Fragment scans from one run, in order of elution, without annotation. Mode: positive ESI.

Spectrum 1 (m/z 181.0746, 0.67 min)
strong (>30%): 181.0719
medium (5-30%): 83.0536 86.0971 93.0444 116.9839 123.0495 124.0412 128.0230 135.0613 138.0673 139.0815 146.0278 149.0449 157.1371 159.9689
weak (<5%): 157.9809 177.9838

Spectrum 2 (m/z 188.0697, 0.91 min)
strong (>30%): 146.0608 188.0683
medium (5-30%): 114.0845 118.0290 118.0628 119.0715 143.0718 144.0391 144.0781 160.0771 169.0939 182.0275

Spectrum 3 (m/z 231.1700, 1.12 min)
strong (>30%): 231.1717
medium (5-30%): 86.0979 116.0646 129.1034 132.1002 147.0711 185.1693 187.0175 198.9905 212.0846 224.0780
weak (<5%): 98.9837 144.9936 159.1183 185.1388 197.1357 214.1451 222.0309 229.1709

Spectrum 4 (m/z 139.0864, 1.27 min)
strong (>30%): 139.0882
medium (5-30%): 96.0805 98.9773 99.0754 111.0464 116.9662 124.0576

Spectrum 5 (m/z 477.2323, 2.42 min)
strong (>30%): 477.2315
medium (5-30%): 84.0463 84.0749 86.0962 111.0387 120.0797 133.0541 145.0758 158.0583 177.0517 178.0973 184.1103 199.1124 214.1191 217.0621 221.0794 222.0775 243.1420 252.1163 279.1200 405.1267 437.6705

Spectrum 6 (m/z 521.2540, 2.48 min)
strong (>30%): 521.2584
medium (5-30%): 84.0782 129.1031 136.0775 147.0806 165.0674 173.1334 180.0994 211.1087 215.1406 217.0855 220.1016 229.9895 260.1291 279.1139 279.1564 296.1012 306.1234 342.1619 388.1484 422.1294 456.2409

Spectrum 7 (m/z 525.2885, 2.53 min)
strong (>30%): 525.2909
medium (5-30%): 86.0959 133.0827 136.0758 159.0891 164.0743 165.0806 173.0969 193.0849 199.1725 244.1303 397.2295 522.2971
weak (<5%): 114.0776 125.0668 173.1282 201.1195 228.0920 228.1333 273.1197 425.7563 523.2275

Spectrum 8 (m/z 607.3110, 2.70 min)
strong (>30%): 211.1249 343.1666 607.3188
medium (5-30%): 89.0605 90.0638 120.0796 133.0885 136.0777 144.0821 152.0797 159.0817 164.0680 177.1110 209.1066 237.1373 243.1244 261.1310 343.2041 344.1748 487.1099 493.2816 525.2969

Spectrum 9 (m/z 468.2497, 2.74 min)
strong (>30%): 285.1594 343.1646 344.1731 468.2490
medium (5-30%): 110.0702 156.0745 211.1206 212.1238 225.1372 226.1435 269.1281 270.1382 286.1604 345.1763 466.2900
weak (<5%): 133.0867 196.0982 196.1296 224.1295 271.1421 284.1405 343.2068

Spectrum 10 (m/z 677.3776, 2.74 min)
strong (>30%): 89.0614 133.0882 157.0844 158.0993 177.0539 177.1106 195.0872 205.1004 331.1747 337.1142 481.2604 482.1460 674.3637 674.8428
medium (5-30%): 84.0796 137.0762 166.1024 178.1160 189.0402 258.1116 287.1019 349.1835

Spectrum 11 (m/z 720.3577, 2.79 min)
strong (>30%): 472.2085 720.3580
medium (5-30%): 162.0883 211.1231 225.1364 265.1323 283.1446 325.1537 343.1688 344.1693 473.2119
weak (<5%): 187.0865 187.1442 199.1279 209.1143 253.1365 261.1390 266.0950 271.1412 284.1549 307.1424 472.1426

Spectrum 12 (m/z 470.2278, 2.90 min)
strong (>30%): 345.1429
medium (5-30%): 138.0564 180.1000 198.0797 213.1012 213.1369 226.1101 285.1262 286.1279 317.1523 346.1439 470.2241
weak (<5%): 156.0750 162.0956 164.0718 165.0552 208.1309 212.1233 255.1156 266.1084 267.1138 467.2289

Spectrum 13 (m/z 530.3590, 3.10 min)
strong (>30%): 110.0705 156.0746 530.3537
medium (5-30%): 95.0737 119.0538 142.9296 147.0690 157.0751 157.1039 169.1027 173.1001 211.1468 253.2156 321.2612 328.1648 375.1282 465.2249 494.3467 495.3311 512.3538 513.3506
weak (<5%): 95.0467

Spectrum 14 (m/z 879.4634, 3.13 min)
strong (>30%): 507.2370 631.3104 632.3119 879.4672
medium (5-30%): 259.1201 284.1538 315.1744 319.1490 342.1612 343.1666 358.1488 375.1950 390.2083 391.2255 434.2070 435.2083 447.2172 448.2229 506.2272 508.2407 613.2949 633.3128

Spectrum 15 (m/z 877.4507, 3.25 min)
strong (>30%): 629.2957 877.4522
medium (5-30%): 437.2315 438.2350 511.2714 512.2727 570.2869 630.3022
weak (<5%): 197.1089 315.1750 343.1625 344.1754 346.1877 439.2351 453.2610 465.2599 497.2516 498.2899 569.2737 585.3143 628.2681 631.2977

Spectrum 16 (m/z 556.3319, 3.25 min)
strong (>30%): 502.2967
medium (5-30%): 128.0668 130.0761 158.1150 161.1351 163.1169 172.1151 207.1024 211.1248 220.1008 225.1646 233.1094 239.1814 251.1996 285.0144 349.1590 432.2509 476.1345 504.3153 504.3441 505.3407 529.6583

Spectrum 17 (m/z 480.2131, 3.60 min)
strong (>30%): 299.1391 480.2167
medium (5-30%): 105.0676 125.0957 129.0665 133.0784 143.0850 174.1268 175.1447 190.0846 195.0928 200.1047 213.1044 241.1324 304.1410 319.1626 334.1849 363.1054 376.1573 452.2032 453.2155 462.2058

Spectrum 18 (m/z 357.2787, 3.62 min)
strong (>30%): 119.0852 121.0986 161.1290 357.2817
medium (5-30%): 79.0554 95.0873 105.0685 107.0845 133.1045 135.1174 147.1162 149.1326 163.1447 175.1431 181.1131 185.1319 194.1255 215.1741 229.1642 233.1487 243.2065 247.1733

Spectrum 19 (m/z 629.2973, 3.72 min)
strong (>30%): 299.1392 629.2955
medium (5-30%): 209.1086 229.1335 239.1185 255.1466 256.1195 272.1451 301.1568 318.1641 325.1528 341.1460 343.1589 360.1653 368.1840 373.1823 384.1601 406.1743 484.2402 497.2346 509.2372 584.2666

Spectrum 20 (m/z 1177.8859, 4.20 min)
strong (>30%): 357.2785 785.5926
medium (5-30%): 339.2679 358.2816 375.2885 786.5972
weak (<5%): 135.1153 161.1310 175.1485 195.1369 201.1621 215.1789 221.1522 229.1943 243.2092 247.1675 261.1860 321.2591 359.2845 767.5829 787.5996

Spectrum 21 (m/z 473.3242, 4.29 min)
strong (>30%): 473.3243
medium (5-30%): 81.0709 83.0867 95.0103 95.0904 105.0708 121.0993 165.0961 203.1796 207.1184 250.1213 301.2184 306.2152 312.1649 320.1427 342.1486 373.2137 397.0950 397.3109 470.2376 470.3534 471.3369

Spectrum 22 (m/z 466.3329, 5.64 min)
strong (>30%): 165.0895
medium (5-30%): 105.0398 109.0974 118.0854 122.0758 131.0766 137.0808 145.0672 155.0111 164.0764 166.0917 203.1307 209.0880 221.1928 281.2428 282.0351 292.2981 294.3198 295.2057 297.1182 312.3298 466.3275

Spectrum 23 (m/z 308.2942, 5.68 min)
strong (>30%): 308.2957
medium (5-30%): 124.0779
weak (<5%): 93.0642 95.0865 96.0434 118.0873 120.0882 125.0783 150.1259 166.1232 237.1119 244.1082 256.0747 275.0955 276.8784 291.1113 306.0583 306.2692

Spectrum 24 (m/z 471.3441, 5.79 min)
strong (>30%): 471.3443
medium (5-30%): 213.0022 247.2493 318.2417 321.2813 322.2970 372.2581
weak (<5%): 134.0138 151.0058 225.1747 417.0931 450.3220

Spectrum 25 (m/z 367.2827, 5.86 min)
strong (>30%): 367.2814
medium (5-30%): 131.0713 147.1168 217.1594 310.2043 365.1251
weak (<5%): 237.1066

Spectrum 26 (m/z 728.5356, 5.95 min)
strong (>30%): 374.2580 377.2664
medium (5-30%): 130.9979 149.0110 197.1183 337.2064 338.2102 355.2168 374.7588 378.2705 551.3956
weak (<5%): 95.0869 123.1226 167.0187 206.1223 263.2237 319.1997 375.7645 394.7701 551.4764 551.8900 552.4000

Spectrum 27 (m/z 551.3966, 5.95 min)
strong (>30%): 374.2588 374.7610
medium (5-30%): 121.1009 243.1488 337.2070 338.2033 375.2553 375.7774
weak (<5%): 93.0210 95.0849 97.0642 115.0071 149.0115 153.0015 155.0813 271.1220 305.2906 338.2372 371.3453 376.2581 394.7677 549.4216

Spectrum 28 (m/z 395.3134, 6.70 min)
strong (>30%): 395.3132
medium (5-30%): 141.1231 158.0192 163.1474 339.1559 343.2158
weak (<5%): 202.9104 334.0558

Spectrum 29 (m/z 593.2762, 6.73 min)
strong (>30%): 593.2789
medium (5-30%): 151.0769 389.1748 403.1931 415.1520 431.1915 433.2092 443.3084 445.1996 446.2202 447.2218 459.2130 459.2520 460.2212 461.2375 494.2274 505.2350 519.2428 533.2535 534.2067 534.2689 573.4429

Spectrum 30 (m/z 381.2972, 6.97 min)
strong (>30%): 381.2958
medium (5-30%): 111.0057 121.1050 125.0580 125.1348 128.0564 142.9753 143.0000 153.9915 177.0075 179.1086 188.9935 193.0891 260.0881 299.2077 337.1567 339.1895 339.2118 340.0635 356.2085 357.1937 379.2794

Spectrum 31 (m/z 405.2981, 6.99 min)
strong (>30%): 405.2986
medium (5-30%): 93.0292 123.0428 180.1014 183.0604 189.0919 244.9367 249.1413 259.0478 263.1823 289.2864 303.2349 361.3148 387.2193 403.3195

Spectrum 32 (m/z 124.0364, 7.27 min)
strong (>30%): 124.0368
medium (5-30%): 102.9409

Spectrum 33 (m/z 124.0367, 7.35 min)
strong (>30%): 94.0270 108.0527

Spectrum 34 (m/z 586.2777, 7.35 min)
strong (>30%): 299.1388 301.1535 586.2764
medium (5-30%): 225.1015 271.1449 273.1585 286.1277 287.1343 288.1472 300.1407 302.1596
weak (<5%): 125.0964 197.1032 210.0864 213.1093 213.1351 224.1064 229.1318 254.1171 269.1056 273.1256 284.1143

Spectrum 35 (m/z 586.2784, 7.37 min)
strong (>30%): 299.1386 301.1547 586.2795
medium (5-30%): 225.1004 227.1186 271.1436 286.1316 288.1459 300.1417 302.1580 584.2635
weak (<5%): 211.0860 211.1213 212.0903 213.1019 224.1064 229.1379 239.1190 273.1241 285.1174 287.1342 289.1523

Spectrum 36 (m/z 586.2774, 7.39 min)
strong (>30%): 299.1379 301.1545
medium (5-30%): 211.0878 286.1307 288.1459 300.1408 584.2605 586.2778
weak (<5%): 199.1239 211.1229 212.1325 225.1019 227.1169 239.1184 240.1213 253.1390 271.1073 271.1418 287.1317 289.1495 297.1212 302.1587

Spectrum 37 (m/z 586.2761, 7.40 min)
strong (>30%): 299.1382
medium (5-30%): 225.0990 286.1296 288.1475 300.1409 301.1523 584.2633 586.2778
weak (<5%): 197.1050 211.1185 212.0954 212.1334 213.0996 224.1031 226.1063 227.1162 239.1178 240.1327 271.1078 271.1383 287.1326 302.1549

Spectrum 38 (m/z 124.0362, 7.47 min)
strong (>30%): 124.0375 124.0880
medium (5-30%): 123.0878

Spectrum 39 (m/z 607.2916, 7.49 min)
strong (>30%): 607.2934
medium (5-30%): 388.1730 389.1787 431.1847 431.2237 433.2387 447.2216 460.2214 547.2760
weak (<5%): 120.0816 153.1242 357.1491 374.1696 404.1945 445.2103 445.2897 446.2128 459.2370 461.2434 548.2742 604.3786 605.3821

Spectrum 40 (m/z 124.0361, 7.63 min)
strong (>30%): 83.0607 124.0347

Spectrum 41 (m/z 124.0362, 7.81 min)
strong (>30%): 124.0858
medium (5-30%): 124.0353
weak (<5%): 123.0903

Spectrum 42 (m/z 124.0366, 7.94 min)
strong (>30%): 124.0859
medium (5-30%): 123.0940 124.0409 124.0613 124.1062
weak (<5%): 123.0744

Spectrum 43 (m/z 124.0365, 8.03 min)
strong (>30%): 124.0848
medium (5-30%): 123.0886 124.0408

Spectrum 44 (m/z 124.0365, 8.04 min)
strong (>30%): 124.0371
medium (5-30%): 84.0478

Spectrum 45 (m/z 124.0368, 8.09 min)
strong (>30%): 83.0612 124.0359

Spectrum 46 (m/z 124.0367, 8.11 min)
strong (>30%): 124.0384
medium (5-30%): 83.0620

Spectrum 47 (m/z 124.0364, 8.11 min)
strong (>30%): 124.0861
medium (5-30%): 123.0947 124.0361 124.0595
weak (<5%): 123.0777

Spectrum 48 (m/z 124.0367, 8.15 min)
strong (>30%): 124.0368
medium (5-30%): 83.0590

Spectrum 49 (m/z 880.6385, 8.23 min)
strong (>30%): 556.5319
medium (5-30%): 266.2860 284.2970 538.5174 539.5220 557.5334
weak (<5%): 272.2571 520.5090 540.5221 558.5385

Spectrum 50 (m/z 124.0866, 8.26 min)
strong (>30%): 124.0860
medium (5-30%): 107.0587

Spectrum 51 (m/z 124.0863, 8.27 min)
strong (>30%): 124.0873
weak (<5%): 83.0628

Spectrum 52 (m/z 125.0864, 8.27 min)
strong (>30%): 83.0597 84.0613 110.0310

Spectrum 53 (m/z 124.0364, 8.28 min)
strong (>30%): 124.0365
medium (5-30%): 83.0615

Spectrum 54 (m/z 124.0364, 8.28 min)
strong (>30%): 124.0869
medium (5-30%): 123.0442 123.0611 123.0905 124.0355

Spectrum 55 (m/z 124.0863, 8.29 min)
strong (>30%): 124.0872
weak (<5%): 108.0572

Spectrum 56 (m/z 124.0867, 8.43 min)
strong (>30%): 124.0867
weak (<5%): 79.0501

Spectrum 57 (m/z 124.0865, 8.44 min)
strong (>30%): 124.0861
weak (<5%): 83.0575

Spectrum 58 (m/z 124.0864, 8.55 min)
strong (>30%): 124.0860
medium (5-30%): 83.0614

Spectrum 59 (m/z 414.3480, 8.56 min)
strong (>30%): 414.3482
medium (5-30%): 123.0800 151.0745 152.0807 191.1070 205.1219 311.2946
weak (<5%): 83.0859 95.0881 129.0687 150.0672 150.9565 151.0506 151.1575 153.0603 163.1177 173.1376 177.0912 209.0769 247.2391 265.2493 395.3762

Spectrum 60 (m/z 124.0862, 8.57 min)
strong (>30%): 124.0859
medium (5-30%): 84.0589

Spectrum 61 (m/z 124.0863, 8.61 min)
strong (>30%): 124.0867
medium (5-30%): 83.0601

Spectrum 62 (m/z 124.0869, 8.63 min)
strong (>30%): 124.0878
weak (<5%): 84.0539

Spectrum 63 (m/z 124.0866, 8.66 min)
strong (>30%): 124.0860
medium (5-30%): 124.0354
weak (<5%): 123.0904

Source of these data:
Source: Homo sapiens
Mass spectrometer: maXis
Study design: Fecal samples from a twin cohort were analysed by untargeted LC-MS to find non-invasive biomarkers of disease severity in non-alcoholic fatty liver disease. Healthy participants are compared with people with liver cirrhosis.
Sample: extract: methanol-water (1:1); material: feces; clinical group: healthy; method: reverse phase C18, ESI positive, maXis II
Data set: twin study
Tags: fecal, NAFLD, twins
MassIVE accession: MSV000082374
